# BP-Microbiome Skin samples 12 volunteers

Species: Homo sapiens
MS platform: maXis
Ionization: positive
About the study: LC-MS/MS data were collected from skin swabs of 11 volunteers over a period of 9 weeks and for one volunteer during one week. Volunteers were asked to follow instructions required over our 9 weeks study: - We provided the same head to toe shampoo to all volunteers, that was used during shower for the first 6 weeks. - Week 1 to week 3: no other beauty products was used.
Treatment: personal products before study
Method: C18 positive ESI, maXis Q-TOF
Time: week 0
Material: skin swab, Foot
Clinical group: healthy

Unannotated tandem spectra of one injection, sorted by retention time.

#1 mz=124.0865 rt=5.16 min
79.0213:33  79.0531:18  94.0295:26  95.0501:34  124.0883:100

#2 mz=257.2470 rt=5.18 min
89.0581:46  95.0869:75  96.0878:47  117.0886:21  121.1019:56  135.1211:68  195.0329:64  196.1393:60  197.0982:56  199.1717:59  201.0163:55  219.2106:42  236.1128:49  241.1777:45  257.2439:100

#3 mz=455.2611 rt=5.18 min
160.1060:22  183.0169:20  190.1280:15  205.0385:17  218.1065:14  239.0615:15  239.1307:15  270.9426:18  280.1655:16  282.1388:16  311.6978:19  323.2014:16  325.1807:14  332.2194:17  339.2199:15  355.0713:16  382.8765:25  393.2617:15  435.3123:15  453.2830:15  453.3423:17  455.2591:100

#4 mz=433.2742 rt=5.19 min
107.9721:45  153.0912:100  161.1339:52  173.1154:55  175.0958:52  206.9500:49  217.1388:75  218.1418:48  218.1653:48  254.0963:44  269.2536:57  286.0758:61  309.1585:57  313.1736:45  316.1074:49  334.7969:52  391.2065:57  395.1404:48  399.1614:50  399.2329:47  415.2753:68  415.9111:50

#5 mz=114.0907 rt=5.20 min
97.0646:6  114.0914:100

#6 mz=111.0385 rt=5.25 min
87.0028:64  88.0219:100  97.0333:65  99.0449:18  100.0112:49  100.0306:42  100.9573:31  106.0146:55

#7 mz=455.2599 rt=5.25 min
95.0889:27  119.0803:26  161.1011:26  164.0871:29  187.0052:25  195.0995:22  199.1268:27  212.0949:23  240.0430:21  247.1291:21  253.2289:28  268.1001:23  293.2449:30  331.6942:22  387.1946:32  387.2494:21  403.2827:34  427.7347:26  435.6732:27  440.1660:21  453.2788:22  455.2644:100

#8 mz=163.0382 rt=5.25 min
84.9733:23  93.0682:16  97.9873:16  102.9686:25  119.0933:24  134.9594:17  137.0203:10  143.9922:15  163.0365:100

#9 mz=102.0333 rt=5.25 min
79.0186:96  79.0867:15  84.9578:17  88.0051:18  88.0227:100  91.0313:28  97.0298:30  97.9480:12  100.0266:20

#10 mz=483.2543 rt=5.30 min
81.0719:17  83.0836:20  85.0667:17  123.0743:17  125.0915:18  172.9480:17  180.0919:16  187.1519:26  200.9486:16  255.1113:16  268.1065:21  295.2020:23  333.1656:21  398.1729:18  424.2348:21  427.2701:19  429.2036:16  442.9060:24  443.1445:18  449.0520:18  481.2752:20  483.2559:100

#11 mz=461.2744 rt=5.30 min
97.0959:27  125.0960:61  125.1160:32  133.0998:32  135.0761:28  171.1004:40  172.1046:58  176.1600:34  189.1090:79  196.1504:30  227.1262:100  242.1140:28  245.1404:39  246.1487:26  247.1477:28  259.1564:27  273.1666:57  369.1769:27  387.2492:27  397.2125:28  443.2637:71  450.2449:34

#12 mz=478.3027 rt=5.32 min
95.0830:43  97.0646:37  125.0960:82  129.0917:45  149.0888:40  187.1492:42  211.1492:44  215.1076:46  225.1646:45  227.1250:60  246.1383:49  259.1628:51  273.1722:100  293.2176:60  298.0609:39  310.1204:55  327.1192:42  327.8279:42  398.2483:44  437.2055:43  443.2637:57  453.2067:45

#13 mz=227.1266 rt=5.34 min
83.0865:100  90.9744:20  97.1038:40  103.0735:50  108.0444:39  131.0028:36  133.9728:38  149.1350:44  186.1553:53  191.1821:37  192.0985:17  197.1234:40  199.0034:52  202.0210:36  211.1348:48  214.1380:49  223.7649:8

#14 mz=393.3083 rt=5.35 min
96.0898:23  126.0550:22  173.1364:22  177.1324:25  178.9733:21  196.1060:33  201.1601:26  209.0746:25  229.0231:19  235.1496:18  258.0058:21  264.1470:22  267.0531:29  293.8274:24  295.2364:25  307.2148:21  332.0709:20  337.0997:20  357.2285:22  376.2154:20  382.7093:23  393.3036:100

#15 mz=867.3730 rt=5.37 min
119.0890:14  255.0829:12  268.2564:13  279.0952:15  367.1898:12  381.0002:13  384.2081:18  389.2354:12  393.3120:13  398.0225:18  412.9934:15  437.1974:14  453.1681:100  453.2300:20  454.1680:19  455.1664:16  457.1725:13  561.2983:12  588.8167:14  669.9813:12  715.8618:12  740.3802:12

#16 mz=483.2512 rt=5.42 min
140.0643:40  197.1344:50  209.1262:47  211.1344:52  286.1261:51  289.9419:43  295.0995:37  295.2157:46  301.0680:44  311.2206:39  320.1955:49  331.0680:62  331.2273:41  335.3390:50  368.0815:47  401.0898:51  411.7296:38  421.9041:44  439.2279:50  467.2883:44  481.2627:38  483.2502:100

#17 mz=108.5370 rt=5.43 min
81.0289:74  87.0034:72  89.9495:77  96.0099:100  98.0069:79  105.0160:73

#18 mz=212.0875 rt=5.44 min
97.9932:50  105.9306:47  109.0322:48  130.0863:100  136.8620:5  137.0295:45  148.0082:46  164.9616:29  174.9747:41  183.0975:43  183.9135:28  195.1210:58  212.0911:63

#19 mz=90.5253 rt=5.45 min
78.9948:12  79.0171:39  88.0234:100  90.5237:30

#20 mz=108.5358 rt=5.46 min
96.0099:89  97.0286:100  98.0110:74

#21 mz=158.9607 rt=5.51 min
88.9306:91  89.9609:50  98.0661:55  99.0785:100  102.0890:88  127.0536:27  131.0438:75

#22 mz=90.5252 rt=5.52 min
79.0160:27  87.0047:45  88.0218:100

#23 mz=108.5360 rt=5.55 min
86.9991:69  88.0237:100  97.0274:85  98.0070:27

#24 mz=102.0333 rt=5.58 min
79.0195:30  85.8735:12  88.0050:33  88.0219:47  96.9843:39  97.0289:100  100.0325:28

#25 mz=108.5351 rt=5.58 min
87.0037:73  97.0274:55  99.0092:14  106.0329:100

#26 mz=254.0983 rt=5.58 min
88.0759:44  120.9793:22  156.1265:34  161.0581:40  163.1131:46  167.0413:38  167.1415:14  168.9299:37  172.0946:100  172.1567:22  173.1074:35  179.1434:46  193.1191:32  194.0789:53  209.0859:32  209.8800:32  213.0918:47  213.9195:28  221.8863:26  223.0605:41  234.9330:38  254.0966:80

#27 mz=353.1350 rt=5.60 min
91.0122:15  100.0384:8  113.0540:8  147.1122:14  153.1575:9  154.0247:11  167.1080:11  169.1210:10  177.0502:6  189.1696:10  192.0734:11  213.1439:13  219.0997:8  237.1226:7  282.0383:6  291.1920:8  295.1984:13  332.2117:8  334.1712:11  351.1783:9  351.2082:10  353.1368:100

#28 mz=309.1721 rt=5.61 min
83.0817:24  84.0867:21  86.0983:25  95.0819:28  107.0855:31  123.0896:25  171.1149:20  183.1726:100  184.2019:7  249.1014:15  256.1281:31  271.2140:3  307.1203:19

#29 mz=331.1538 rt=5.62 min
96.9060:14  99.1141:11  105.0302:12  141.0541:13  148.9866:100  149.0072:16  149.0256:9  149.0593:45  150.9798:13  155.1097:9  166.9978:9  172.0758:11  183.1378:11  188.0013:11  190.0182:11  193.9238:12  202.1875:9  225.0452:11  254.1563:12  278.8890:9  291.1514:12  315.1394:15

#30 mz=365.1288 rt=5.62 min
111.0466:28  189.0959:28  224.9498:42  227.0926:27  237.1104:36  239.1275:40  239.1627:35  240.1386:26  243.7467:28  245.1359:27  255.1715:44  257.1373:40  275.1516:70  276.1582:26  277.1852:42  293.1704:29  321.8480:42  329.2690:30  347.1149:30  348.1267:30  349.1214:28  365.1325:100
